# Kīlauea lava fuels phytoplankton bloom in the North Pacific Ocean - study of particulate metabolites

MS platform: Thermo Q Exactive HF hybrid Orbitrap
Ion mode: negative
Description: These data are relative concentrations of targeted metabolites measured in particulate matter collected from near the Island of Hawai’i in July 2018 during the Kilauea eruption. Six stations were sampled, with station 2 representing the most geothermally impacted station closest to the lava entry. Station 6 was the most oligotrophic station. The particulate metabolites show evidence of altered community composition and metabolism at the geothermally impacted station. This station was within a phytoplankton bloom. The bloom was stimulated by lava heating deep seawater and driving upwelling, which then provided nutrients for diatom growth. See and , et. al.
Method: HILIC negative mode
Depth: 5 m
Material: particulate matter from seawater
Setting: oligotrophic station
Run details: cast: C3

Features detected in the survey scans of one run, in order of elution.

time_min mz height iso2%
10.94 383.4847 7.8e4 -
10.94 550.6628 6.9e4 -
10.94 641.6647 6.6e4 -
10.96 838.6726 2.4e5 -
10.96 462.9900 2.3e5 -
10.96 694.6686 2.1e5 -
10.96 329.4831 2.1e5 -
10.96 106.9216 1.6e5 -
10.96 730.0027 1.3e5 -
10.96 461.9911 1.1e5 -
10.96 250.9766 1.1e5 -
10.96 227.7134 1.1e5 -
10.96 408.9880 1.1e5 -
10.96 411.9836 1.0e5 -
10.96 152.8558 9.8e4 -
10.96 246.9825 9.7e4 -
10.96 132.9138 9.4e4 -
10.96 299.9860 9.4e4 -
10.96 370.6618 8.9e4 -
10.96 640.3334 8.5e4 -
10.96 552.6601 8.0e4 -
10.96 358.9803 7.0e4 -
10.96 262.7581 7.0e4 -
10.96 357.9824 7.0e4 -
10.96 227.7176 6.8e4 -
10.96 128.7831 6.4e4 -
10.96 516.9917 6.1e4 -
10.96 178.9489 5.9e4 -
10.97 500.9887 1.8e5 -
10.97 839.3387 1.7e5 -
10.97 345.1309 1.1e5 -
10.97 327.4863 8.3e4 -
10.97 784.3373 8.1e4 -
10.99 163.0427 9.9e4 -
10.99 800.6743 9.2e4 -
10.99 785.6696 9.1e4 -
10.99 127.9424 8.2e4 -
11.00 328.4847 1.7e5 -
11.00 835.3444 1.3e5 -
11.00 199.9698 9.8e4 -
